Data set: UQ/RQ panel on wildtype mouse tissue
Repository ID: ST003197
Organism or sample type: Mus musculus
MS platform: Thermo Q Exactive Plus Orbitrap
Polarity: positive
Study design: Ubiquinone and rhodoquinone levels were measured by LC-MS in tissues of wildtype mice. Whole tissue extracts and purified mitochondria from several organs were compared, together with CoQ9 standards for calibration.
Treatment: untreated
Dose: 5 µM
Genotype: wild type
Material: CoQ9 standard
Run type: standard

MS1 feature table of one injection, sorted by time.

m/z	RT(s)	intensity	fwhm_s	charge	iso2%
773.576	388	2.8e4	65	-	-
858.667	388	2.8e4	27	-	-
890.657	388	2.6e4	12	-	-
842.696	388	2.1e4	6	-	-
699.400	388	2.1e4	21	-	-
710.505	388	2.1e4	2	-	-
856.652	388	2.0e4	26	-	-
963.723	388	2.0e4	6	-	-
714.447	388	1.9e4	16	-	-
769.595	388	1.9e4	26	-	-
955.720	388	1.9e4	23	1	-
645.444	388	1.8e4	5	-	-
930.666	388	1.8e4	7	-	-
675.503	388	1.7e4	4	-	-
714.745	388	1.7e4	23	-	-
760.577	388	1.6e4	17	-	-
979.705	388	1.4e4	19	-	-
705.506	388	1.3e4	33	-	-
972.737	388	1.3e4	23	-	-
850.734	388	1.1e4	7	-	-
828.623	389	1.6e4	7	-	-
744.583	389	1.4e4	7	-	-
780.564	389	1.2e4	9	-	-
679.471	389	2.5e4	6	-	-
837.584	389	2.2e4	6	-	-
759.571	389	2.0e4	6	-	-
704.404	389	1.9e4	4	-	-
967.691	389	1.9e4	5	-	-
962.719	389	1.6e4	24	-	-
651.454	389	1.6e4	10	-	-
970.719	389	1.6e4	11	-	-
794.591	389	1.5e4	7	-	-
878.736	389	1.5e4	7	-	-
853.733	389	1.3e4	7	-	-
609.352	389	1.2e4	6	-	-
877.747	390	1.7e4	6	-	-
692.494	390	1.1e4	6	-	-
815.635	391	2.2e4	11	-	-
859.682	391	2.2e4	20	-	-
853.603	391	1.9e4	3	-	-
730.560	391	1.8e4	15	-	-
760.574	391	1.6e4	19	-	-
975.742	391	1.4e4	20	-	-
816.652	391	1.3e4	23	-	-
662.449	391	1.2e4	14	-	-
787.587	391	2.7e4	13	-	-
899.746	391	2.5e4	4	-	-
757.594	391	2.1e4	12	-	-
733.541	391	1.6e4	29	-	-
793.572	392	2.4e4	12	-	-
743.580	392	2.0e4	7	-	-
792.589	392	1.7e4	21	-	-
637.601	392	1.3e4	33	-	-
695.635	392	1.2e4	30	-	-
767.533	393	1.8e4	27	-	-
750.522	394	1.8e4	14	-	-
630.480	394	1.6e4	28	-	-
854.605	394	1.2e4	8	-	-
737.536	395	3.0e4	9	-	-
811.578	395	2.7e4	13	-	-
679.471	395	2.5e4	8	-	-
671.469	395	2.2e4	41	-	-
861.622	395	2.0e4	23	1	-
810.553	395	1.9e4	10	-	-
675.505	395	1.7e4	3	-	-
823.600	395	1.6e4	8	-	-
691.502	395	1.5e4	7	-	-
845.614	395	1.5e4	22	-	-
803.609	395	1.4e4	14	-	-
650.448	395	1.4e4	21	-	-
795.553	395	1.3e4	7	-	-
828.630	395	1.2e4	4	-	-
689.507	395	1.1e4	4	-	-
928.718	396	3.0e4	15	-	-
636.591	396	2.9e4	36	-	-
630.782	396	2.9e4	123	1	-
954.735	396	2.7e4	6	-	-
952.711	396	2.6e4	3	-	-
673.484	396	2.4e4	7	-	-
827.596	396	2.1e4	7	-	-
693.472	396	2.1e4	33	-	-
853.612	396	2.0e4	10	-	-
900.680	396	2.0e4	7	-	-
809.570	396	1.9e4	7	-	-
888.758	396	1.8e4	6	-	-
604.619	396	1.8e4	3	-	-
969.712	396	1.8e4	15	-	-
786.581	396	1.7e4	10	-	-
771.614	396	1.7e4	6	-	-
812.624	396	1.6e4	7	-	-
831.630	396	1.5e4	11	-	-
817.602	396	1.5e4	4	-	-
851.742	396	1.4e4	9	-	-
762.566	396	1.3e4	4	-	-
602.523	396	1.3e4	6	-	-
796.643	396	1.2e4	10	-	-
730.721	396	1.2e4	22	-	-
655.605	396	1.2e4	34	-	-
818.774	396	1.1e4	4	-	-
860.709	396	1.0e4	6	-	-
694.637	396	2.4e4	33	-	-
838.623	396	1.5e4	12	-	-
784.592	396	1.2e4	4	-	-
703.527	396	1.1e4	44	-	-
840.671	397	3.0e4	22	-	-
903.645	397	2.9e4	9	1	-
775.577	397	2.9e4	22	-	-
679.479	397	2.7e4	16	-	-
624.596	397	2.6e4	31	-	-
773.428	397	2.6e4	11	-	-
645.455	397	2.5e4	15	1	-
963.727	397	2.3e4	7	1	-
877.733	397	2.3e4	6	-	-
872.754	397	2.1e4	4	-	-
902.720	397	2.1e4	6	-	-
791.549	397	2.0e4	12	-	-
847.619	397	2.0e4	18	1	-
743.573	397	1.9e4	11	1	-
948.721	397	1.8e4	5	-	-
661.448	397	1.8e4	4	-	-
957.713	397	1.8e4	36	-	-
972.735	397	1.6e4	16	-	-
686.541	397	1.4e4	23	-	-
834.745	397	1.3e4	22	-	-
761.577	397	1.3e4	10	-	-
623.384	397	1.3e4	12	-	-
662.731	397	1.2e4	15	-	-
772.600	397	1.2e4	22	-	-
853.726	397	1.2e4	10	-	-
850.718	397	1.1e4	4	-	-
734.815	397	1.1e4	23	-	-
782.598	397	1.0e4	5	-	-
978.714	397	1.0e4	6	-	-
930.671	397	1.9e4	13	-	-
878.751	397	1.4e4	4	-	-
793.586	398	2.1e4	4	-	-
765.533	398	1.1e4	6	-	-
969.726	399	2.3e4	9	-	-
774.588	399	1.7e4	4	-	-
622.431	400	1.3e4	13	-	-
817.593	400	1.2e4	15	-	-
683.640	400	1.7e4	18	1	-
659.513	400	1.6e4	23	-	-
973.722	400	1.2e4	7	-	-
784.597	400	1.1e4	9	-	-
614.490	401	1.8e4	34	-	-
730.567	401	1.6e4	4	-	-
787.585	402	2.4e4	12	-	-
837.597	402	2.3e4	6	-	-
942.718	402	2.1e4	15	-	-
716.551	402	1.9e4	137	-	-
948.685	402	1.8e4	5	-	-
833.599	402	1.7e4	9	-	-
888.746	402	1.7e4	12	-	-
611.597	402	1.6e4	14	-	-
846.618	402	1.4e4	14	-	-
830.629	402	1.0e4	4	-	-
899.723	402	2.7e4	17	-	-
928.707	402	2.4e4	2	-	-
672.533	402	2.1e4	47	-	-
646.759	402	1.9e4	50	-	-
675.495	402	1.6e4	13	-	-
631.561	402	1.5e4	23	-	-
800.579	402	1.4e4	10	-	-
966.697	402	1.2e4	5	-	-
820.608	402	1.1e4	12	-	-
890.667	403	2.4e4	12	-	-
839.669	403	2.3e4	5	-	-
793.573	403	2.3e4	4	-	-
673.496	403	2.1e4	3	-	-
954.738	403	1.8e4	6	-	-
796.540	403	1.8e4	29	-	-
674.495	403	1.8e4	10	-	-
645.459	403	1.7e4	6	-	-
691.493	403	1.6e4	6	-	-
815.635	403	1.6e4	10	-	-
730.560	403	1.5e4	23	-	-
781.598	403	1.5e4	20	-	-
979.695	403	1.2e4	24	-	-
746.558	403	1.2e4	6	-	-
834.750	403	1.1e4	8	-	-
848.634	403	1.0e4	20	-	-
649.448	404	2.9e4	12	-	-
679.480	404	2.5e4	23	-	-
811.580	404	2.4e4	10	-	-
652.629	404	2.2e4	20	-	-
648.474	404	1.9e4	6	-	-
762.561	404	1.7e4	14	-	-
633.446	404	1.6e4	10	-	-
728.469	404	1.6e4	20	-	-
836.596	404	1.3e4	22	-	-
749.536	404	1.3e4	8	-	-
765.524	404	1.2e4	8	-	-
706.505	404	1.1e4	16	-	-
684.434	404	1.1e4	12	-	-
832.638	404	1.1e4	25	-	-
950.684	404	2.9e4	14	-	-
618.626	404	2.4e4	27	1	-
819.599	404	2.4e4	17	-	-
757.470	404	2.2e4	36	-	-
